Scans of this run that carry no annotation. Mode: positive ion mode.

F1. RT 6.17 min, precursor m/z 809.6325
125.000 4% | 184.074 100%
185.077 42% | 186.078 26%
187.081 3% | 806.568 3%
806.985 9%

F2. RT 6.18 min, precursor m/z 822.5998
184.073 19% | 185.077 1%
764.555 36% | 819.957 1%
822.595 100%

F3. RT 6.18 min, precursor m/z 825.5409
184.072 3% | 367.199 1%
478.328 14% | 550.331 16%
569.305 1% | 623.502 4%
661.420 1% | 697.414 3%
697.441 2% | 712.282 1%
767.576 4% | 772.538 1%
785.443 3% | 806.574 5%
807.561 1% | 807.601 1%
808.574 2% | 825.544 100%

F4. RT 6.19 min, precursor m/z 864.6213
184.074 12% | 806.567 100%
864.621 12%

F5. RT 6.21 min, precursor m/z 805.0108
146.982 7% | 184.074 85%
185.076 8% | 186.079 3%
599.503 8% | 600.512 4%
621.484 100% | 622.487 30%
645.478 3% | 745.479 81%
746.484 37% | 782.572 37%
783.572 54% | 784.575 45%
785.573 22% | 786.559 4%
786.598 5% | 801.943 3%

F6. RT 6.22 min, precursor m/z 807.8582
86.098 4% | 125.000 8%
184.074 100% | 184.963 4%
185.076 35% | 497.339 3%
804.985 14%

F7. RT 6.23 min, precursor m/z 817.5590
184.073 22% | 185.076 3%
758.567 9% | 759.570 100%
783.567 3% | 806.570 9%
807.571 3%

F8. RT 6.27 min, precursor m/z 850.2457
184.073 22% | 223.061 5%
281.053 11% | 313.278 4%
341.022 11% | 355.071 51%
371.099 28% | 429.088 16%
445.103 4% | 445.127 10%
478.336 7% | 496.332 11%
503.105 8% | 526.330 5%
599.511 5% | 782.571 53%
815.214 15% | 850.250 100%

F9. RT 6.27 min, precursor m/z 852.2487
281.050 9% | 341.019 13%
343.019 6% | 355.063 17%
356.072 17% | 357.066 21%
371.096 10% | 371.113 5%
372.102 12% | 373.101 18%
429.086 6% | 431.078 7%
446.124 11% | 505.115 5%
794.598 11% | 817.166 15%
817.212 22% | 852.253 100%

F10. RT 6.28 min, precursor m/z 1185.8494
184.073 20% | 758.565 36%
759.568 17% | 780.545 12%
780.572 9% | 782.570 100%
783.577 63% | 784.568 15%
804.547 24% | 805.547 44%
805.599 13% | 806.565 47%
807.577 25% | 829.524 11%
831.593 8% | 832.549 11%
854.550 9% | 1185.842 45%

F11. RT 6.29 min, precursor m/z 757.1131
86.098 2% | 125.001 3%
184.073 100% | 184.097 2%
185.070 3% | 185.080 8%
264.272 3% | 502.329 5%

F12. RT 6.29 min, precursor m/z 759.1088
86.098 5% | 125.000 11%
166.064 2% | 184.074 100%
184.850 3% | 184.963 5%
185.076 15% | 496.340 4%
756.138 5% | 757.142 5%

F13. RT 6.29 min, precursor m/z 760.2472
86.098 3% | 125.000 7%
184.074 100% | 185.076 41%
186.078 17% | 758.140 7%

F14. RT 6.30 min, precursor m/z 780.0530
184.073 57% | 185.076 7%
575.502 3% | 597.490 11%
721.478 15% | 758.569 68%
759.573 100% | 760.576 50%
761.591 2%

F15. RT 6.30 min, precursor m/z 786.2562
125.001 3% | 184.074 100%
185.077 41% | 186.078 35%
187.080 8% | 758.555 5%
759.569 4% | 782.565 4%
782.580 7% | 784.068 5%
784.576 3%

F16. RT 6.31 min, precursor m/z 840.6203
184.073 14% | 782.570 100%
840.612 19%

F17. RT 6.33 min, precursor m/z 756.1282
86.096 3% | 184.073 100%
185.073 11% | 186.074 6%

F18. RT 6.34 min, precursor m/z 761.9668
86.097 2% | 124.999 4%
184.073 100% | 185.076 40%
186.077 30% | 187.080 5%
759.144 4%

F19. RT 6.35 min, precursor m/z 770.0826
184.073 10% | 579.533 18%
580.537 100% | 581.541 48%
597.483 3% | 721.478 3%
722.483 3% | 752.551 5%
753.554 4% | 758.565 20%
759.567 19%

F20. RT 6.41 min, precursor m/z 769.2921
579.534 19% | 580.537 100%
752.552 8%

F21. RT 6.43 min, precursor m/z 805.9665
146.982 2% | 184.074 100%
185.076 6% | 601.513 5%
622.494 3% | 623.498 19%
746.478 4% | 746.575 3%
747.497 20% | 747.572 40%
759.583 3% | 780.555 4%
784.584 84% | 785.583 94%
786.589 24%

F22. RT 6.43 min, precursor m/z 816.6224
184.074 16% | 758.568 100%
808.586 2% | 816.611 24%

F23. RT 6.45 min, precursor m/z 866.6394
184.074 11% | 808.583 100%
866.636 15%

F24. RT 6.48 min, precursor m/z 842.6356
184.074 13% | 784.583 100%
842.635 16%

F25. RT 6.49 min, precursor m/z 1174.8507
184.072 10% | 746.562 14%
746.590 6% | 747.567 12%
758.565 27% | 758.613 4%
759.577 11% | 772.571 4%
780.551 14% | 781.558 5%
782.572 11% | 784.580 100%
785.590 40% | 786.593 6%
806.572 43% | 807.568 23%
808.576 10% | 1174.855 31%

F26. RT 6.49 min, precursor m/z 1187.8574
184.074 9% | 623.496 2%
747.494 4% | 758.582 2%
772.586 11% | 773.591 5%
782.570 6% | 783.565 2%
784.585 100% | 785.587 37%
786.558 2% | 786.608 5%
806.564 71% | 807.572 37%
808.583 22% | 809.585 8%
1187.857 24%

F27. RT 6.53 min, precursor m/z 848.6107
184.074 16% | 553.346 2%
771.511 2% | 789.486 1%
790.574 47% | 799.502 3%
799.529 1% | 848.609 100%

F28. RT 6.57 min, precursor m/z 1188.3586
184.073 11% | 766.578 18%
767.581 11% | 768.580 3%
772.583 11% | 773.590 9%
774.596 3% | 784.582 100%
785.588 35% | 786.593 10%
792.592 12% | 796.578 6%
806.568 18% | 807.573 14%
808.584 43% | 809.589 11%
810.596 5% | 1188.355 36%

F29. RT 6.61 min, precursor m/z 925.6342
184.074 16% | 731.605 100%
925.633 20%

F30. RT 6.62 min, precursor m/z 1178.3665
184.075 33% | 731.598 20%
734.559 20% | 742.572 50%
756.556 16% | 766.573 81%
767.578 23% | 768.578 19%
772.578 49% | 772.606 25%
784.583 100% | 785.581 18%
794.565 15% | 795.589 17%
796.587 28% | 806.555 22%
810.612 21% | 818.561 19%

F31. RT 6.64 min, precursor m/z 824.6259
184.073 19% | 766.574 100%

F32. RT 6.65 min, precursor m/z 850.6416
184.073 13% | 792.589 100%
850.639 19%

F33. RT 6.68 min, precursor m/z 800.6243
184.073 24% | 185.076 2%
742.574 100%

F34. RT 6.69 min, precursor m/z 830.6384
184.074 15% | 647.501 2%
771.490 4% | 772.584 100%

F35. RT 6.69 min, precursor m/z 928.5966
184.074 10% | 734.568 100%
760.562 2% | 928.596 30%

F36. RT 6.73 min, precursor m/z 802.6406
184.075 17% | 744.588 100%

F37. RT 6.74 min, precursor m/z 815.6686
184.073 51% | 185.075 3%
186.079 4% | 630.569 4%
631.491 3% | 632.479 2%
632.534 3% | 756.498 8%
756.530 4% | 757.623 100%
797.568 3% | 797.653 7%

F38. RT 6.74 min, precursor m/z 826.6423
184.073 15% | 768.587 100%
826.642 22%

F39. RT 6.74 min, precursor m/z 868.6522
184.073 11% | 810.600 100%
868.653 19%

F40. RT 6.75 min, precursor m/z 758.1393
125.001 3% | 184.075 100%
185.078 6%

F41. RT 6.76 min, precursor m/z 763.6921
125.001 3% | 184.075 100%
185.078 46% | 186.079 35%
187.082 5% | 761.151 6%

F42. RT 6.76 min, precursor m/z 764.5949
184.075 12% | 185.078 6%
186.079 6% | 187.083 2%
579.534 18% | 623.508 1%
762.129 1% | 764.596 100%

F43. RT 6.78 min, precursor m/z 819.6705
184.075 20% | 185.078 3%
760.583 10% | 761.587 100%

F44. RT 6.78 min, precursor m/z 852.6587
184.074 12% | 794.605 100%
852.652 16%

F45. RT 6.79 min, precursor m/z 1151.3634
184.074 9% | 599.504 3%
723.494 6% | 760.585 79%
761.592 15% | 782.563 100%
783.537 2% | 783.576 10%
1151.361 32%

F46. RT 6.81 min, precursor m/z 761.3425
86.097 3% | 125.000 6%
184.073 100% | 185.076 36%
497.342 2% | 759.148 13%

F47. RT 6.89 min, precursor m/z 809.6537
125.001 1% | 184.074 50%
625.516 1% | 626.514 4%
749.509 1% | 750.511 5%
773.511 1% | 786.600 7%
787.601 1% | 791.641 4%
807.051 2% | 809.644 100%

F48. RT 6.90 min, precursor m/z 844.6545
184.073 13% | 786.598 100%
844.647 18%

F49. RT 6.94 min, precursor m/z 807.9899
184.075 45% | 185.078 4%
625.516 8% | 749.513 9%
786.604 79% | 787.604 100%
788.606 38%

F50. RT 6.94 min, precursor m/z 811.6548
86.098 4% | 125.001 9%
184.074 100% | 184.964 6%
185.077 36% | 524.371 3%
525.374 4% | 809.003 19%

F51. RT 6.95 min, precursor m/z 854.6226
184.073 16% | 185.077 1%
796.616 13% | 806.583 1%
810.588 1% | 810.610 1%
811.606 6% | 824.579 1%
854.628 100%

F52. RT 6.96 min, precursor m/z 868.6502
184.074 11% | 810.600 100%
868.654 17%

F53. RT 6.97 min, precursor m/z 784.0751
125.000 3% | 184.074 100%
185.078 8% | 784.072 2%

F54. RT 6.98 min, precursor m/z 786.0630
86.098 3% | 125.001 7%
184.074 100% | 184.963 3%
524.372 5% | 603.536 2%
784.077 15%

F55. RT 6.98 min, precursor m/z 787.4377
86.098 4% | 125.001 9%
184.074 100% | 184.851 3%
184.964 7% | 185.076 35%
524.368 3% | 525.372 4%
604.535 3% | 785.080 19%

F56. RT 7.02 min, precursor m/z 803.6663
184.074 27% | 185.077 1%
743.575 2% | 744.594 2%
745.593 41% | 774.598 1%
785.652 1% | 786.602 3%
787.608 1% | 796.585 2%
797.608 1% | 803.658 100%

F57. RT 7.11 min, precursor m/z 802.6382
184.074 23% | 742.574 2%
744.591 100% | 802.632 79%

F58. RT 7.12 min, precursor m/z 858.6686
184.074 11% | 653.550 4%
675.534 37% | 759.566 2%
799.525 51% | 800.615 100%

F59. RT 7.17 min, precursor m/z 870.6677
184.074 10% | 812.615 100%
870.668 14%

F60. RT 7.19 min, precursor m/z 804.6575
184.074 14% | 195.036 4%
253.091 14% | 746.606 100%
804.660 18%

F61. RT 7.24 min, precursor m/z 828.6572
184.074 14% | 770.606 100%
828.652 24%

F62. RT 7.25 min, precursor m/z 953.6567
184.074 16% | 759.638 100%
953.669 24%

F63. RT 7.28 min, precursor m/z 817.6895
184.073 28% | 758.525 4%
759.559 7% | 759.634 100%

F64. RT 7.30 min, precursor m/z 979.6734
184.073 14% | 785.649 100%
979.684 18%

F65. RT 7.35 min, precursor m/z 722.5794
579.535 11% | 580.538 17%
581.542 100%

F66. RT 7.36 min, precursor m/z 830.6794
184.074 16% | 772.621 100%

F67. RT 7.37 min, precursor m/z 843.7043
184.074 21% | 785.652 100%
843.702 17%

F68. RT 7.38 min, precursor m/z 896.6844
184.073 11% | 838.631 100%

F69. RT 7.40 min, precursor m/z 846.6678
184.074 16% | 788.615 100%

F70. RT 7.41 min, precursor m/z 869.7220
184.074 18% | 811.668 100%
869.715 14%

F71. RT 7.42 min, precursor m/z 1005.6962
184.074 13% | 811.589 5%
811.668 100% | 1005.692 23%

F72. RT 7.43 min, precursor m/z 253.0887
59.063 42% | 88.938 3%
114.953 2% | 116.969 67%
134.978 5% | 195.036 100%
253.090 12%

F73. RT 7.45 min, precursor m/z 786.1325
125.000 3% | 184.074 100%
185.077 4% | 767.643 2%

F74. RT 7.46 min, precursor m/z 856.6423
184.074 19% | 796.640 6%
797.631 3% | 798.635 100%
856.646 96%

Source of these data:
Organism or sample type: Homo sapiens
Run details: method: QTOF positive mode; treatment: electroconvulsive therapy; clinical group: treatment-resistant depression; material: blood plasma; time: baseline before first ECT
Dataset: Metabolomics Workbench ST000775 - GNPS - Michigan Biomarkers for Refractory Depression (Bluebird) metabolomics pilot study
